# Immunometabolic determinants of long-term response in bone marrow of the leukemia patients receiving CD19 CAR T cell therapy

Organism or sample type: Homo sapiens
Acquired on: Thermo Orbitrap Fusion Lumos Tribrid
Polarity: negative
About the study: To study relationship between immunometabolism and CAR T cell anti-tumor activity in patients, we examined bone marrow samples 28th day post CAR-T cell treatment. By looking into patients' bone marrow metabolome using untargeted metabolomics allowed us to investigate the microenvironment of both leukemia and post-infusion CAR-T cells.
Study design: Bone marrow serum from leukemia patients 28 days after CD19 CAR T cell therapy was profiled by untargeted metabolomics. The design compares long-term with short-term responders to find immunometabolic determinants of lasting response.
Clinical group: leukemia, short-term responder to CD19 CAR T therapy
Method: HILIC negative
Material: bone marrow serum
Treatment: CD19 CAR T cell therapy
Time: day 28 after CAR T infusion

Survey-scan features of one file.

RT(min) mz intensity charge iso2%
2.36 391.2862 7.3e4 - -
2.36 270.2156 7.2e4 - -
2.36 323.1688 6.8e4 - -
2.36 355.2492 6.8e4 - -
2.37 171.0663 1.5e5 - -
2.37 93.0346 1.2e5 - -
2.37 88.0040 9.5e4 - -
2.37 178.0438 7.5e4 - -
2.37 137.0357 7.1e4 - -
2.38 265.5650 1.4e5 - -
2.38 100.9336 1.3e5 - -
2.38 255.1966 1.1e5 - -
2.38 116.0352 9.4e4 - -
2.38 224.0821 8.8e4 - -
2.38 179.0713 8.6e4 - -
2.38 200.1293 8.3e4 - -
2.38 260.0564 8.3e4 - -
2.38 233.9244 8.0e4 - -
2.38 291.1600 8.0e4 - -
2.38 117.0920 7.1e4 - -
2.39 190.9653 4.9e5 - -
2.39 225.0649 4.0e5 - -
2.39 87.0451 1.7e5 - -
2.39 461.3125 1.2e5 - -
2.39 297.0591 8.3e4 - -
2.39 173.9625 8.0e4 - -
2.39 83.0137 7.3e4 - -
2.39 226.0624 7.0e4 - -
2.40 245.1395 1.0e5 - -
2.40 224.0679 4.1e5 - -
2.40 237.0616 2.9e5 - -
2.40 158.9431 1.7e5 - -
2.40 269.9442 1.3e5 - -
2.40 173.0913 1.1e5 - -
2.40 271.1914 8.3e4 - -
2.40 113.0608 7.0e4 - -
2.40 365.2337 6.8e4 - -
2.41 115.0424 9.6e5 1 -
2.41 115.0448 3.8e5 - -
2.41 165.0193 3.7e5 - -
2.41 224.0747 3.5e5 - -
2.41 96.9600 2.4e5 - -
2.41 476.2786 2.3e5 - -
2.41 80.9221 1.9e5 - -
2.41 78.9240 1.6e5 - -
2.41 244.1377 1.3e5 - -
2.41 483.7289 1.3e5 - -
2.41 175.0513 9.8e4 - -
2.41 552.3317 9.5e4 - -
2.41 153.0193 9.0e4 - -
2.41 128.0353 8.5e4 - -
2.41 257.2394 8.1e4 - -
2.41 541.1275 7.8e4 - -
2.41 285.2266 7.2e4 - -
2.42 265.0633 5.3e5 - -
2.42 112.0153 5.0e5 - -
2.42 300.1354 4.5e5 - -
2.42 469.2270 2.9e5 1 -
2.42 86.0247 2.2e5 - -
2.42 226.0675 2.0e5 - -
2.42 221.0668 1.4e5 - -
2.42 225.1132 1.3e5 - -
2.42 294.6196 1.2e5 - -
2.42 323.1867 8.4e4 - -
2.42 505.3136 7.9e4 - -
2.43 243.9921 3.4e5 - -
2.43 579.3505 2.6e5 - -
2.43 472.2300 1.8e5 2 -
2.43 158.9350 7.2e4 - -
2.44 202.0510 6.5e5 - -
2.44 248.0800 2.5e5 - -
2.44 335.2230 1.1e5 - -
2.44 115.0493 8.9e4 - -
2.44 349.2021 8.6e4 - -
2.44 249.1859 7.2e4 - -
2.46 232.0593 6.0e5 2 -
2.46 226.0728 7.8e4 - -
2.47 227.0673 5.9e5 1 -
2.47 284.2232 3.9e5 - -
2.47 293.0879 2.8e5 - -
2.47 287.0886 1.5e5 - -
2.47 98.9491 7.0e4 - -
2.48 261.0744 3.5e5 - -
2.48 252.9353 1.4e5 - -
2.48 164.0023 1.3e5 - -
2.48 248.5817 9.3e4 - -
2.48 241.9671 9.0e4 - -
2.48 151.0612 8.3e4 - -
2.49 80.9205 2.8e5 - -
2.50 158.9501 6.0e5 - -
2.50 373.1021 3.3e5 2 -
2.50 115.9445 2.8e5 - -
2.50 375.1001 2.8e5 2 -
2.50 238.8766 1.5e5 - -
2.50 254.9333 1.4e5 - -
2.50 240.8746 1.4e5 - -
2.50 243.9650 9.2e4 - -
2.50 372.1182 6.8e4 - -
2.51 195.1026 9.3e5 1 -
2.51 182.8404 1.9e5 - -
2.51 220.7669 1.9e5 - -
2.52 197.0431 2.7e5 - -
2.52 116.0099 2.5e5 - -
2.52 283.9995 1.6e5 - -
2.52 239.0992 1.0e5 - -
2.52 151.1128 9.2e4 - -
2.53 179.8443 7.9e5 1 99
2.53 449.1313 3.7e5 1 -
2.53 222.7649 3.6e5 - -
2.53 610.3735 1.3e5 1 -
2.53 253.0694 1.3e5 - -
2.53 216.9481 1.2e5 - -
2.53 274.0245 1.0e5 - -
2.53 225.9720 8.0e4 - -
2.54 176.8497 3.3e5 - -
2.54 224.7628 2.8e5 - -
2.54 161.9136 7.2e4 - -
2.56 182.8249 4.6e5 - -
2.56 180.8271 2.2e5 - -
2.56 184.8229 2.1e5 - -
2.56 218.9461 1.1e5 - -
2.56 177.8696 9.3e4 - -
2.56 162.9199 8.8e4 - -
2.57 160.8430 2.9e5 - -
2.57 574.2522 2.3e5 - -
2.57 598.2525 8.0e4 - -
2.59 256.9667 1.2e6 1 -
2.59 306.9936 3.6e5 - -
2.59 308.9916 3.6e5 - -
2.59 78.9217 3.6e5 - -
2.59 309.8974 3.4e5 - -
2.59 576.2505 2.6e5 1 -
2.59 162.8410 1.6e5 - -
2.59 158.8451 1.2e5 - -
2.59 245.7635 9.9e4 - -
2.59 216.8537 9.4e4 - -
2.59 226.7610 8.2e4 - -
2.60 78.9209 1.1e6 - -
2.60 307.8995 3.2e5 - -
2.60 167.8515 2.4e5 - -
2.60 78.9225 1.9e5 - -
2.60 241.7677 8.5e4 - -
2.60 451.1471 8.3e4 - -
2.61 169.8496 3.3e5 - -
2.61 259.9680 9.2e4 - -
2.62 243.7655 2.1e5 - -
2.63 272.9439 4.6e5 - -
2.63 261.0074 3.3e5 - -
2.63 171.8477 1.1e5 - -
2.64 258.9645 1.2e6 - -
2.64 160.9219 7.7e4 - -
2.65 241.1446 1.9e5 - -
2.65 125.0244 7.5e4 - -
2.66 270.9459 4.8e5 - -
2.67 271.9776 3.5e5 - -
2.67 273.9755 3.5e5 - -
2.70 178.2971 7.7e4 - -
2.70 155.0615 6.7e4 - -
2.73 164.0434 2.3e5 - -
2.73 137.0356 7.7e4 - -
2.74 215.0141 2.6e5 - -
2.74 112.9891 2.6e5 - -
2.74 263.9497 9.1e4 - -
2.74 290.9688 8.2e4 - -
2.75 255.0474 7.6e4 - -
2.77 178.8152 7.1e4 - -
2.78 137.0949 1.9e5 - -
2.78 163.0401 1.7e5 - -
2.78 210.0884 9.3e4 - -
2.79 195.0874 1.1e5 - -
2.79 221.0667 7.9e4 - -
2.80 151.9482 2.5e5 - -
2.80 201.1132 1.6e5 - -
2.80 285.9789 1.1e5 - -
2.80 471.2237 7.3e4 - -
2.81 177.0405 1.2e6 - -
2.81 149.0455 8.8e5 1 -
2.81 213.0171 7.4e5 - -
2.81 117.0193 3.9e5 - -
2.81 135.0451 1.8e5 - -
2.81 309.1193 1.7e5 - -
2.81 166.0146 1.1e5 - -
2.82 228.0281 1.3e5 - -
2.82 267.0721 1.2e5 - -
2.82 135.0663 1.2e5 - -
2.82 342.2651 7.9e4 - -
2.82 461.3125 7.3e4 - -
2.83 345.9999 7.7e4 - -
2.83 195.1390 7.6e4 - -
2.84 201.9575 5.6e5 - -
2.84 140.0102 1.8e5 - -
2.84 114.0277 1.7e5 - -
2.85 171.0564 3.5e5 - -
2.85 180.0302 1.8e5 - -
2.85 178.0438 8.1e4 - -
2.86 202.9576 7.2e4 - -
2.86 178.2969 7.1e4 - -
2.86 143.0350 6.8e4 - -
2.87 471.2427 1.9e5 1 -
2.87 206.1550 1.1e5 - -
